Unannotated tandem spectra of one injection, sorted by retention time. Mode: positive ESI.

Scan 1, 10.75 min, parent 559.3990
(97.0276 16)
(111.0814 13)
(120.0611 15)
(122.1040 17)
(135.0811 14)
(137.0985 14)
(139.0394 14)
(140.0655 19)
(166.0477 15)
(171.0332 14)
(196.1776 14)
(197.0639 14)
(207.1429 17)
(208.2008 16)
(251.2027 15)
(255.1689 14)
(264.0981 14)
(269.0604 16)
(280.1371 15)
(297.1780 14)
(305.1585 14)
(321.2396 55)
(322.2852 20)
(325.7452 16)
(325.9569 16)
(331.2319 14)
(355.2171 32)
(369.2474 14)
(387.2104 14)
(401.2404 14)
(525.8809 15)
(526.1089 14)
(539.4924 14)
(557.3929 49)
(557.4727 16)
(559.3994 100)

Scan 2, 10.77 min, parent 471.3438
(109.1012 7)
(119.0591 7)
(121.1041 8)
(133.1009 7)
(137.1334 6)
(149.0942 8)
(149.1330 7)
(151.0784 7)
(151.0938 7)
(163.1114 7)
(163.1481 8)
(165.1677 6)
(166.0835 6)
(172.0641 5)
(173.0678 6)
(176.1557 6)
(187.1520 6)
(189.1646 6)
(193.1309 8)
(201.1652 6)
(207.1435 6)
(211.1494 5)
(237.1552 6)
(237.1859 6)
(259.1804 6)
(271.2264 6)
(282.2370 7)
(321.2802 12)
(322.2839 5)
(355.2131 10)
(429.1469 6)
(435.2960 10)
(451.3339 8)
(453.3013 9)
(469.3470 73)
(471.3489 100)

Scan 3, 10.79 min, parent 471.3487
(95.1066 3)
(133.0327 3)
(133.1051 6)
(135.1183 3)
(141.0765 3)
(147.0816 3)
(147.1191 9)
(148.1380 3)
(149.0966 4)
(149.1368 3)
(169.0450 3)
(193.1290 3)
(205.1537 3)
(218.1067 3)
(221.0906 4)
(223.1614 3)
(241.1574 3)
(258.1653 3)
(260.1333 3)
(267.1757 3)
(285.1087 3)
(315.2406 3)
(321.2770 12)
(339.2677 3)
(340.2716 3)
(377.2455 3)
(402.2800 3)
(403.9842 3)
(409.3199 5)
(442.7216 3)
(451.3344 6)
(452.3383 3)
(453.3064 5)
(469.3464 100)
(469.4146 5)
(471.3484 76)

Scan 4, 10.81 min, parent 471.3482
(123.0481 2)
(133.0994 3)
(137.1303 2)
(147.1215 3)
(151.0898 4)
(161.1275 2)
(167.9923 2)
(174.0589 2)
(181.1130 3)
(185.0964 3)
(189.1970 2)
(193.1380 3)
(200.1532 2)
(200.9193 2)
(201.1317 2)
(213.1261 2)
(249.1935 2)
(301.2094 2)
(305.2522 3)
(321.2802 3)
(322.2878 2)
(334.2218 2)
(357.2780 3)
(366.2627 2)
(399.7764 3)
(403.2655 2)
(409.3308 3)
(427.3411 2)
(433.3230 2)
(451.3357 9)
(452.3365 2)
(453.2929 2)
(453.3336 3)
(469.3456 100)
(469.4400 2)
(471.3483 45)

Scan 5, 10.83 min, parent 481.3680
(95.0853 36)
(122.1062 13)
(123.0415 14)
(135.1174 14)
(139.0792 13)
(140.0679 28)
(141.1356 17)
(145.1020 16)
(147.1184 50)
(149.1403 20)
(163.1474 18)
(165.0919 100)
(166.0950 13)
(173.1270 21)
(192.1118 13)
(193.1283 23)
(195.1156 15)
(203.1117 16)
(207.1779 21)
(208.1855 13)
(219.1796 23)
(229.1308 13)
(233.1539 30)
(241.0248 15)
(262.3148 13)
(269.1503 18)
(275.2798 22)
(291.2066 14)
(295.2413 13)
(316.2792 13)
(357.2927 16)
(359.2385 14)
(395.3290 16)
(409.3195 22)
(479.3469 64)
(481.3637 73)

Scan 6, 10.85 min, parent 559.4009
(109.0315 19)
(110.0301 16)
(140.0702 17)
(159.1136 25)
(178.9846 16)
(189.1661 18)
(195.0016 16)
(209.0939 21)
(219.1708 16)
(225.1882 18)
(228.9804 16)
(237.1783 15)
(238.1665 15)
(263.1640 16)
(275.0997 16)
(283.0658 15)
(293.1910 18)
(294.2130 16)
(295.1923 16)
(305.1169 17)
(319.2166 16)
(335.2216 37)
(343.7014 16)
(356.2249 19)
(369.3086 20)
(382.2822 15)
(386.1707 18)
(403.2423 16)
(421.2935 15)
(485.3321 18)
(525.8946 20)
(541.3868 22)
(542.3939 17)
(543.3868 16)
(557.3796 39)
(559.4019 100)

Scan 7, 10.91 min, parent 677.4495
(95.0834 7)
(180.1059 10)
(181.1237 5)
(199.1595 5)
(216.1591 6)
(249.1905 6)
(276.9657 6)
(290.0884 6)
(297.2450 6)
(301.2267 6)
(307.0714 8)
(325.1607 7)
(341.2088 11)
(348.1638 5)
(349.2377 6)
(357.2086 7)
(362.2759 8)
(369.2220 6)
(378.1544 6)
(378.2868 7)
(396.0929 5)
(397.2766 5)
(401.2842 6)
(404.3242 5)
(410.2330 6)
(418.9997 6)
(476.1971 5)
(488.7319 8)
(491.6762 6)
(503.1982 6)
(507.3087 8)
(530.4355 7)
(603.4552 5)
(619.4440 8)
(621.4046 6)
(677.4489 100)

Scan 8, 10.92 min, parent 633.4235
(103.0552 5)
(173.1324 5)
(176.0424 5)
(193.0531 5)
(193.1134 5)
(193.1631 6)
(198.1286 5)
(219.1445 6)
(233.0137 5)
(287.1639 5)
(319.1972 5)
(319.2299 5)
(321.2466 8)
(322.2391 8)
(327.1749 5)
(328.2256 5)
(338.7119 5)
(339.2394 6)
(341.2922 5)
(355.2349 5)
(361.1757 5)
(361.2784 5)
(365.2177 5)
(380.2061 5)
(380.3030 5)
(430.2515 5)
(443.2744 5)
(470.3424 5)
(473.1962 5)
(488.2358 5)
(503.2921 7)
(506.3290 6)
(510.1403 5)
(631.4572 6)
(631.5844 5)
(633.4252 100)

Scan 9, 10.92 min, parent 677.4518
(125.0318 7)
(133.0765 7)
(133.1063 6)
(149.0094 7)
(165.1704 9)
(189.1644 8)
(215.1405 8)
(228.1121 7)
(245.9006 8)
(267.2021 7)
(283.0840 7)
(289.1820 7)
(293.1946 6)
(299.2293 6)
(302.0831 8)
(305.7042 8)
(307.1412 7)
(319.2275 7)
(320.3365 9)
(335.0817 7)
(335.2636 10)
(341.2078 16)
(342.2121 7)
(349.2511 7)
(359.2236 7)
(375.1957 8)
(403.9927 9)
(447.1456 8)
(464.3308 7)
(488.3192 7)
(495.2752 7)
(527.8113 7)
(675.1727 8)
(675.4139 8)
(675.5004 10)
(677.4529 100)

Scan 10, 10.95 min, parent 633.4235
(123.0791 6)
(126.0519 7)
(146.1096 6)
(163.1484 7)
(176.1507 8)
(201.1479 8)
(203.0695 6)
(215.0153 7)
(218.1952 7)
(225.1945 7)
(228.1483 7)
(237.0607 8)
(243.8975 7)
(246.0660 7)
(297.6945 7)
(306.1042 7)
(317.2242 7)
(319.2241 7)
(322.2143 6)
(333.2410 7)
(334.1728 7)
(337.2044 6)
(337.2373 9)
(347.1079 8)
(357.7239 8)
(377.2432 7)
(496.2625 6)
(508.2007 7)
(523.4822 8)
(575.4196 7)
(575.4637 7)
(595.2319 7)
(613.5223 6)
(630.4503 10)
(631.4528 15)
(633.4241 100)

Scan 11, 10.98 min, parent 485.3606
(51.9887 22)
(103.0532 19)
(109.1035 32)
(121.1046 25)
(126.1389 20)
(131.0877 22)
(133.1040 24)
(136.1205 19)
(140.0046 19)
(145.0998 24)
(147.0433 20)
(147.1143 23)
(187.0815 20)
(189.1658 29)
(192.1837 22)
(194.0621 20)
(195.1387 19)
(205.1283 19)
(206.1174 20)
(209.1362 21)
(211.1186 36)
(218.1394 22)
(223.1648 27)
(229.1070 22)
(253.2170 21)
(265.1559 21)
(310.2286 19)
(314.1375 20)
(319.2719 23)
(350.2480 22)
(397.2747 34)
(464.3922 29)
(482.3948 50)
(483.3519 49)
(483.3772 66)
(485.3622 100)

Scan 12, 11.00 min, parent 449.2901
(71.0416 16)
(107.0851 16)
(109.1146 16)
(147.1179 29)
(152.9242 17)
(155.0122 19)
(165.0911 17)
(167.1087 19)
(175.0652 16)
(177.0909 26)
(177.1269 16)
(187.1466 30)
(188.1513 19)
(191.1140 22)
(194.1920 16)
(205.1583 17)
(209.0900 16)
(212.1073 19)
(213.0202 18)
(264.0368 18)
(264.0659 18)
(281.2795 17)
(301.2302 17)
(315.1385 16)
(328.2722 18)
(341.1781 18)
(346.2082 19)
(357.2762 16)
(375.2538 23)
(389.2655 16)
(399.3297 31)
(407.7567 17)
(409.2714 20)
(444.3127 18)
(447.3078 20)
(449.2902 100)

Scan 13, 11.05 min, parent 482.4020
(107.0866 8)
(109.1021 12)
(121.1001 8)
(123.1165 10)
(129.0916 7)
(136.9822 7)
(141.0743 9)
(145.0661 7)
(147.1171 11)
(174.9916 7)
(175.1508 7)
(186.0930 9)
(186.1364 7)
(193.1203 7)
(211.1357 8)
(219.8335 7)
(221.1529 10)
(228.1240 7)
(268.0832 8)
(275.2812 7)
(281.2329 8)
(283.2499 8)
(289.3036 10)
(290.2070 7)
(299.1948 7)
(317.2500 14)
(335.2089 8)
(339.2716 7)
(436.3977 7)
(449.2767 8)
(464.3922 84)
(465.3911 38)
(479.3206 8)
(479.3559 11)
(480.3673 11)
(482.4017 100)

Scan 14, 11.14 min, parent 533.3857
(103.9834 6)
(115.0804 5)
(126.1164 6)
(133.0649 6)
(147.1208 14)
(148.1201 8)
(165.0885 9)
(168.0799 6)
(169.1562 5)
(197.1895 6)
(218.0833 6)
(234.1040 6)
(245.1062 6)
(253.1534 7)
(277.2194 8)
(279.1710 8)
(281.1789 11)
(285.1755 8)
(289.1808 10)
(302.2280 6)
(303.1873 9)
(304.1974 5)
(309.2022 8)
(311.2029 6)
(312.1778 6)
(324.3797 6)
(336.1993 8)
(401.3080 5)
(455.3622 6)
(461.7341 5)
(472.3573 10)
(515.3818 11)
(516.3732 6)
(530.3614 6)
(531.3717 50)
(533.3846 100)

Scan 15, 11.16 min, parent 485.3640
(109.1063 3)
(111.0457 4)
(140.0703 3)
(151.0398 2)
(153.0840 3)
(161.1308 4)
(162.0911 3)
(162.1342 3)
(165.1601 2)
(173.0966 3)
(189.1662 5)
(191.0682 3)
(201.1334 3)
(203.1457 3)
(228.0549 3)
(260.1398 4)
(262.1542 2)
(278.2639 3)
(311.1146 3)
(315.2196 3)
(317.2875 3)
(321.2812 3)
(324.2437 3)
(331.2645 3)
(334.3432 3)
(349.3256 3)
(397.1379 3)
(402.4677 3)
(405.2119 2)
(464.3880 6)
(465.3924 8)
(466.4038 3)
(470.3420 3)
(482.3969 14)
(483.3977 17)
(485.3653 100)

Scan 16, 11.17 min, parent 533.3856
(98.0648 6)
(101.8640 7)
(119.0982 6)
(121.1001 6)
(132.0099 6)
(137.0620 6)
(155.1131 6)
(161.1359 6)
(165.0911 6)
(181.1183 6)
(187.1134 6)
(243.2054 6)
(245.1622 11)
(250.1138 6)
(253.1469 9)
(255.1943 6)
(274.1906 6)
(277.2535 6)
(281.1708 9)
(289.1794 9)
(301.2005 6)
(307.8485 6)
(309.2008 12)
(327.0596 6)
(327.1566 6)
(335.1420 6)
(347.2964 7)
(354.6697 7)
(473.3206 11)
(474.3337 7)
(481.5604 8)
(530.3530 12)
(530.4196 7)
(531.3691 40)
(531.4417 6)
(533.3869 100)

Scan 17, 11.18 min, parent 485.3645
(66.9213 3)
(95.0892 2)
(107.0869 3)
(119.0901 3)
(139.0839 2)
(141.0883 2)
(146.0637 3)
(147.0816 3)
(149.1306 3)
(157.0268 2)
(159.1236 3)
(165.0971 3)
(166.0937 5)
(178.1345 2)
(179.1467 3)
(188.0722 2)
(190.1688 2)
(193.1269 3)
(201.1677 3)
(202.0394 2)
(202.1072 2)
(203.1910 2)
(223.0872 2)
(251.2026 4)
(300.2820 3)
(350.3106 3)
(377.8875 3)
(383.8226 3)
(408.1982 2)
(441.3425 3)
(465.3991 7)
(482.4069 4)
(483.3107 3)
(483.3488 10)
(483.3946 4)
(485.3640 100)

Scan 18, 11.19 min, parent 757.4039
(119.9282 2)
(159.1186 2)
(165.0872 2)
(167.0325 5)
(237.1613 3)
(255.2386 2)
(291.1828 3)
(317.1756 2)
(321.1604 3)
(321.2394 2)
(323.1986 5)
(326.1865 2)
(339.1436 15)
(340.1500 3)
(353.1561 5)
(357.0792 2)
(357.1575 20)
(373.1843 2)
(384.2199 2)
(402.7387 2)
(427.2304 3)
(441.2457 8)
(442.2509 3)
(450.0331 3)
(481.3726 2)
(485.3707 6)
(486.3673 3)
(487.3376 2)
(489.3470 2)
(569.3123 3)
(598.3921 2)
(611.4402 3)
(655.3359 2)
(712.4630 2)
(755.5117 2)
(757.4052 100)

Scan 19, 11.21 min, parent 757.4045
(116.0740 2)
(117.0871 2)
(140.0866 2)
(145.1067 2)
(167.0352 3)
(182.1201 2)
(195.1017 5)
(197.0805 3)
(259.1403 2)
(269.1039 2)
(277.0878 2)
(295.1545 2)
(297.7076 2)
(306.2948 2)
(323.2004 3)
(339.1451 18)
(340.1468 5)
(353.1606 6)
(357.1530 17)
(358.1615 2)
(371.1770 4)
(372.1689 3)
(375.3607 2)
(427.2354 3)
(441.2486 7)
(442.2547 4)
(442.2908 2)
(457.3066 2)
(469.3593 2)
(472.3557 2)
(585.2584 2)
(642.3491 2)
(696.4406 2)
(713.3651 2)
(754.4895 2)
(757.4036 100)

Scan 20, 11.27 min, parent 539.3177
(95.0861 14)
(97.0668 15)
(97.1099 17)
(123.0811 18)
(123.1152 20)
(125.0983 14)
(133.1038 25)
(137.0030 26)
(145.0884 88)
(155.0142 24)
(155.1210 21)
(157.1066 15)
(159.1019 19)
(167.0661 14)
(168.0979 14)
(169.1174 13)
(173.1248 14)
(183.1128 13)
(185.1334 28)
(189.1630 22)
(209.0565 20)
(220.0486 15)
(223.1110 14)
(226.1437 13)
(267.1595 14)
(295.0987 18)
(313.2120 14)
(345.1289 13)
(371.2953 22)
(423.2565 16)
(467.2775 13)
(482.2998 21)
(484.8942 14)
(489.2943 20)
(525.1608 16)
(539.3175 100)

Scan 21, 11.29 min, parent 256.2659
(91.9331 7)
(99.1043 11)
(100.0783 8)
(102.0928 18)
(111.1190 11)
(114.9312 8)
(117.1086 11)
(126.0526 9)
(136.1110 10)
(138.9877 10)
(141.0246 9)
(142.1243 9)
(144.0169 11)
(145.0995 19)
(147.1202 10)
(149.1378 8)
(153.0766 13)
(158.1547 12)
(159.1240 12)
(168.9908 11)
(173.1347 8)
(175.1098 9)
(180.1031 10)
(181.1584 11)
(186.1390 12)
(186.9317 8)
(188.0094 8)
(189.1641 10)
(189.9331 9)
(194.9100 8)
(214.1006 9)
(216.0596 9)
(243.1463 7)
(247.0674 9)
(254.2487 10)
(256.2654 100)

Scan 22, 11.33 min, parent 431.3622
(95.0872 16)
(109.1103 13)
(111.0959 14)
(117.0698 13)
(126.0561 12)
(133.8363 14)
(137.0076 12)
(146.0660 13)
(151.0767 100)
(160.1256 11)
(161.1005 11)
(165.0916 34)
(165.1650 11)
(166.0885 13)
(169.1044 11)
(177.0220 12)
(191.1101 13)
(193.2014 13)
(195.1348 11)
(204.1838 11)
(206.1312 13)
(226.0791 12)
(232.0767 12)
(238.1326 12)
(241.1852 12)
(244.0801 13)
(245.1527 11)
(250.0979 13)
(285.1596 15)
(298.2222 13)
(300.9195 12)
(335.1612 13)
(355.2011 13)
(373.3070 13)
(415.3373 13)
(431.3638 96)

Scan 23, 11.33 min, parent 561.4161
(135.0801 10)
(143.0778 12)
(152.0503 11)
(152.0846 10)
(155.0157 11)
(160.0878 10)
(165.1727 11)
(168.1056 12)
(181.0246 10)
(194.0755 11)
(205.2133 10)
(218.2036 10)
(225.1911 11)
(227.1730 11)
(245.2243 11)
(273.0987 13)
(277.0713 11)
(280.2334 10)
(303.1027 10)
(309.2205 11)
(310.2069 10)
(310.8830 10)
(319.2359 10)
(332.1838 11)
(431.3427 11)
(448.2931 11)
(505.3090 10)
(508.2578 11)
(541.3813 11)
(543.4052 14)
(544.4059 15)
(558.3973 14)
(559.2854 16)
(559.3957 41)
(559.5038 11)
(561.4191 100)

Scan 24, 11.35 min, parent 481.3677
(117.0742 14)
(119.0881 14)
(120.1024 16)
(121.1027 12)
(123.0811 12)
(138.1291 12)
(140.0702 14)
(145.0899 12)
(163.1490 15)
(165.1165 13)
(175.1111 13)
(179.0717 24)
(180.0746 17)
(185.1315 12)
(189.1689 21)
(199.1508 12)
(201.1278 12)
(210.1172 19)
(221.1522 14)
(223.0656 17)
(225.0408 23)
(233.1864 12)
(258.2356 12)
(269.0211 13)
(286.1777 13)
(299.2048 13)
(300.0643 24)
(313.2251 12)
(317.2201 12)
(319.2129 12)
(329.2559 15)
(335.2996 12)
(357.2837 23)
(445.3479 13)
(479.3710 17)
(481.3685 100)

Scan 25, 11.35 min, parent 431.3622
(107.0871 12)
(113.0995 10)
(123.1152 9)
(133.0992 10)
(136.1249 10)
(137.0961 10)
(145.0085 10)
(147.0816 10)
(147.1154 9)
(149.1354 12)
(150.9713 10)
(151.0772 47)
(165.0961 20)
(169.1071 10)
(171.1033 11)
(174.1091 10)
(179.1467 10)
(185.1329 10)
(189.0958 10)
(194.1060 12)
(196.0856 12)
(205.1279 15)
(229.1939 11)
(233.0230 11)
(249.0554 10)
(257.1922 10)
(283.1318 10)
(306.0757 11)
(310.1090 12)
(315.2018 11)
(317.1812 10)
(340.1983 11)
(392.2842 12)
(414.3900 10)
(429.3297 11)
(431.3666 100)

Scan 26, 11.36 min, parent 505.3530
(114.0910 14)
(122.9532 14)
(143.0857 14)
(149.0990 16)
(161.1358 15)
(163.1539 14)
(165.1344 17)
(175.0835 14)
(185.1406 17)
(189.1668 16)
(197.0945 14)
(198.9855 16)
(217.1947 15)
(221.1594 13)
(223.1436 24)
(228.0188 14)
(235.9750 15)
(237.1613 14)
(241.1976 22)
(245.0563 16)
(253.1398 15)
(255.1783 14)
(283.1855 27)
(293.1738 14)
(307.0049 14)
(326.9444 15)
(337.1492 13)
(357.2797 16)
(363.2635 24)
(373.2788 16)
(387.1907 14)
(410.1361 14)
(483.2410 16)
(487.3368 17)
(502.3931 26)
(505.3510 100)

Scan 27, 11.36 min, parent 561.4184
(105.0718 9)
(140.9939 11)
(156.0817 8)
(171.1033 8)
(173.1321 8)
(177.0043 9)
(190.1715 9)
(195.0488 8)
(197.0768 8)
(203.1740 9)
(204.0703 10)
(207.1056 10)
(213.0577 8)
(244.0491 8)
(247.0424 9)
(251.2120 9)
(263.1633 13)
(280.1570 10)
(317.2084 12)
(321.0782 9)
(323.1992 8)
(325.0386 9)
(333.1483 14)
(339.2248 11)
(380.1901 9)
(407.1947 8)
(435.7272 9)
(443.3618 8)
(462.7039 10)
(477.3861 9)
(498.3005 8)
(501.2713 9)
(517.3347 8)
(543.3981 13)
(559.4036 30)
(561.4161 100)

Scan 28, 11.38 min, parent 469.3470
(103.1257 9)
(113.0572 7)
(135.1148 8)
(137.0844 8)
(140.0725 11)
(141.9869 9)
(161.1359 7)
(162.1341 8)
(165.0680 7)
(166.0963 10)
(173.1334 7)
(176.9903 8)
(180.1069 9)
(182.0697 8)
(191.0662 8)
(192.0869 9)
(198.0632 10)
(201.1673 9)
(221.1497 9)
(233.1591 7)
(240.1152 7)
(247.0518 7)
(274.2003 9)
(319.1277 7)
(322.1424 8)
(323.2708 8)
(404.3439 7)
(405.9362 10)
(409.2309 8)
(424.2851 7)
(433.3282 8)
(435.2336 8)
(437.3470 7)
(467.3290 9)
(467.8061 10)
(469.3455 100)

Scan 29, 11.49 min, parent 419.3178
(91.0585 2)
(99.0746 2)
(105.0692 3)
(109.0999 2)
(121.0650 2)
(123.1164 2)
(125.0961 2)
(131.0866 2)
(135.0903 2)
(137.0959 10)
(147.0816 2)
(149.0165 2)
(149.0626 2)
(153.0927 3)
(155.0133 2)
(161.1283 3)
(162.1214 2)
(164.0889 2)
(165.0925 100)
(166.0957 13)
(168.1005 2)
(177.1252 2)
(181.0728 2)
(201.1348 2)
(207.1857 2)
(208.1797 2)
(220.0987 2)
(225.8628 2)
(229.2030 2)
(273.1711 2)
(281.1594 2)
(287.2447 2)
(294.1447 2)
(311.1962 2)
(356.2060 2)
(419.3195 2)

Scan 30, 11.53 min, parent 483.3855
(88.9653 13)
(99.1182 9)
(121.1056 9)
(123.1187 9)
(135.0835 14)
(147.1203 11)
(150.1394 9)
(165.0946 8)
(171.1190 10)
(175.1494 9)
(185.1290 9)
(187.1521 11)
(189.1315 9)
(189.1660 12)
(195.1422 11)
(199.1147 9)
(201.0181 9)
(205.2066 9)
(206.1172 9)
(223.1735 10)
(241.1762 13)
(243.0567 10)
(246.1593 8)
(248.1705 11)
(289.2867 9)
(335.3050 11)
(350.7501 11)
(405.4242 10)
(420.2784 8)
(423.2380 9)
(448.3569 12)
(448.3947 9)
(451.0968 10)
(464.3830 9)
(481.3710 25)
(483.3842 100)

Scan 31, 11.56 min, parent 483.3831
(91.0585 9)
(109.1084 9)
(135.1204 8)
(155.9999 9)
(163.1376 10)
(177.1703 9)
(178.0763 8)
(185.0830 9)
(188.1514 12)
(189.1692 9)
(198.9996 10)
(205.0455 11)
(207.1595 9)
(207.2145 9)
(236.1829 9)
(237.1064 8)
(238.0316 9)
(241.1576 9)
(256.1097 9)
(259.2366 8)
(263.1655 11)
(271.1349 10)
(275.1262 9)
(298.1093 10)
(299.2223 11)
(317.8898 8)
(325.1787 9)
(327.2480 9)
(336.1776 9)
(371.2517 9)
(383.2311 9)
(383.3000 16)
(390.2596 9)
(435.1801 9)
(481.3686 81)
(483.3870 100)

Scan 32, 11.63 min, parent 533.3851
(135.1203 9)
(185.1343 8)
(223.1318 8)
(231.2116 8)
(249.1904 8)
(253.0933 8)
(279.1604 13)
(281.1747 29)
(282.1818 9)
(305.2835 9)
(309.2038 11)
(361.3227 9)
(367.3477 8)
(381.3228 8)
(407.2218 8)
(422.2484 10)
(428.3566 10)
(430.2965 9)
(435.2543 17)
(436.2689 10)
(437.2729 41)
(449.2378 12)
(463.2549 14)
(470.0489 8)
(471.3468 13)
(479.2426 9)
(487.3793 9)
(493.2193 16)
(508.2502 28)
(509.2954 100)
(510.2992 10)
(521.2550 21)
(521.3052 10)
(522.2626 55)
(531.3693 12)
(533.3826 47)

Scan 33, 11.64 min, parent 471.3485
(93.0687 8)
(98.9856 9)
(117.0700 8)
(123.0812 9)
(123.1187 9)
(131.0866 16)
(132.9870 9)
(133.0901 10)
(142.9503 10)
(143.0145 9)
(144.9991 8)
(151.0691 8)
(163.1126 11)
(163.1561 9)
(165.1678 10)
(188.0396 9)
(192.1449 8)
(199.0249 8)
(201.0209 8)
(201.1618 9)
(207.1515 9)
(209.9906 8)
(210.0799 9)
(213.1259 8)
(217.2037 9)
(222.1353 8)
(229.1609 9)
(301.7824 8)
(302.1590 10)
(322.1854 8)
(329.2597 10)
(377.2273 9)
(406.2930 8)
(426.8811 9)
(433.2085 11)
(471.3495 100)

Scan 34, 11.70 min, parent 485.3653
(123.1142 8)
(125.0760 11)
(133.1038 9)
(139.1167 9)
(163.1150 8)
(171.1084 8)
(184.9530 8)
(213.1099 9)
(233.0771 8)
(262.1634 8)
(271.1313 8)
(278.2969 8)
(287.2042 8)
(292.9254 9)
(297.1762 8)
(310.3120 9)
(321.2804 22)
(322.2701 10)
(327.2375 12)
(330.8954 9)
(331.2137 8)
(331.2715 8)
(335.2413 8)
(339.2838 8)
(350.0985 8)
(367.2523 14)
(397.2921 10)
(402.2600 9)
(430.1478 9)
(475.2299 9)
(481.2243 9)
(482.2975 14)
(482.3857 11)
(483.3837 100)
(483.4265 20)
(485.3676 57)

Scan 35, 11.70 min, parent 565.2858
(95.0895 9)
(101.0650 9)
(121.1000 9)
(145.0900 25)
(155.0121 9)
(165.0951 11)
(168.1107 10)
(169.0192 11)
(178.1690 11)
(187.8378 9)
(189.0237 9)
(189.1231 10)
(211.0344 10)
(223.1451 11)
(229.1096 12)
(245.1558 9)
(257.2049 9)
(271.1019 9)
(281.0817 23)
(294.2025 9)
(299.1518 9)
(356.2397 9)
(414.7664 11)
(419.2761 9)
(474.2425 11)
(507.2395 9)
(508.2490 16)
(533.0201 9)
(533.2511 14)
(535.3632 10)
(536.4124 10)
(545.3715 13)
(562.4194 11)
(563.3283 9)
(563.4335 13)
(565.2874 100)

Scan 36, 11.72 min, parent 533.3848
(98.9302 9)
(113.0973 8)
(126.0914 7)
(137.0983 8)
(163.1446 8)
(165.0909 7)
(175.1045 8)
(201.1615 7)
(209.1616 8)
(242.0812 7)
(243.8038 7)
(253.1437 12)
(271.0887 8)
(281.1729 12)
(285.1646 8)
(315.1417 8)
(315.2087 8)
(349.2398 7)
(353.6555 8)
(389.3369 8)
(436.2603 10)
(437.2708 16)
(438.2784 8)
(449.2351 19)
(449.3037 9)
(457.3065 8)
(463.2537 10)
(471.3496 15)
(509.2967 100)
(509.3831 8)
(521.2614 8)
(522.2608 10)
(526.1266 7)
(531.3685 11)
(531.4077 11)
(533.3871 53)

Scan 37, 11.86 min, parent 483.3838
(101.0688 3)
(123.1174 4)
(131.0863 4)
(147.1175 3)
(149.0963 4)
(162.0275 3)
(173.1370 4)
(177.0539 4)
(177.1222 4)
(179.1810 3)
(189.1309 4)
(221.1598 4)
(223.1431 4)
(261.1500 4)
(262.1935 4)
(300.9638 4)
(303.1748 3)
(320.2038 4)
(321.2800 9)
(325.1562 4)
(327.7349 4)
(342.0001 3)
(344.9952 3)
(377.0333 3)
(377.1375 3)
(383.2846 4)
(399.3244 7)
(437.4042 3)
(439.3304 4)
(445.2756 3)
(453.3752 8)
(454.3736 4)
(481.2952 5)
(481.3656 19)
(481.5591 4)
(483.3827 100)

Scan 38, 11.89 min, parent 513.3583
(125.1181 11)
(146.1067 11)
(157.0963 10)
(158.1320 10)
(159.1208 12)
(161.1344 11)
(181.1608 12)
(186.1050 10)
(191.0683 11)
(223.1765 12)
(229.0852 10)
(231.1084 13)
(238.1906 11)
(239.1180 12)
(247.2264 10)
(261.1433 11)
(262.1552 10)
(272.1761 10)
(273.2396 11)
(318.2933 10)
(321.2435 12)
(335.2591 11)
(337.2638 10)
(339.1809 11)
(357.2867 11)
(368.9794 12)
(397.2718 30)
(398.2820 11)
(481.3676 11)
(492.4232 20)
(493.4205 22)
(494.4454 16)
(510.4353 26)
(511.3517 19)
(511.4399 35)
(513.3585 100)

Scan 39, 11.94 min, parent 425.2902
(120.0804 5)
(132.0097 3)
(133.1048 4)
(135.1188 6)
(138.1055 4)
(150.0322 4)
(161.1288 4)
(163.1478 4)
(165.8630 4)
(166.0858 3)
(173.0116 3)
(174.9912 4)
(176.1501 4)
(177.9168 4)
(203.1056 4)
(205.1504 4)
(227.0979 4)
(232.1793 4)
(255.2191 3)
(263.0939 4)
(283.2492 4)
(297.1964 3)
(301.1398 3)
(309.2760 4)
(322.2025 4)
(324.3289 3)
(337.2054 5)
(338.2275 4)
(344.1393 3)
(353.6776 3)
(357.2040 3)
(375.1985 3)
(406.8011 3)
(411.0256 3)
(423.3269 4)
(425.2910 100)

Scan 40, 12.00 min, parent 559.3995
(47.0183 12)
(47.9814 12)
(97.1000 12)
(109.1045 13)
(121.1052 15)
(123.1186 13)
(131.0933 13)
(136.0832 13)
(159.0809 11)
(173.1062 11)
(175.1466 11)
(177.0061 12)
(187.1464 16)
(199.1425 11)
(205.1629 13)
(207.1742 11)
(245.1340 11)
(249.1526 11)
(261.1473 17)
(270.9938 11)
(271.1673 12)
(287.1671 11)
(292.0856 15)
(295.0930 18)
(333.3420 11)
(334.2157 14)
(342.1698 12)
(373.3147 12)
(393.3281 11)
(413.3425 12)
(441.3716 14)
(445.3645 13)
(544.6150 13)
(549.3289 13)
(557.4045 13)
(559.4023 100)

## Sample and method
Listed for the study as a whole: Homo sapiens, Rattus norvegicus
Acquired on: maXis
Preparation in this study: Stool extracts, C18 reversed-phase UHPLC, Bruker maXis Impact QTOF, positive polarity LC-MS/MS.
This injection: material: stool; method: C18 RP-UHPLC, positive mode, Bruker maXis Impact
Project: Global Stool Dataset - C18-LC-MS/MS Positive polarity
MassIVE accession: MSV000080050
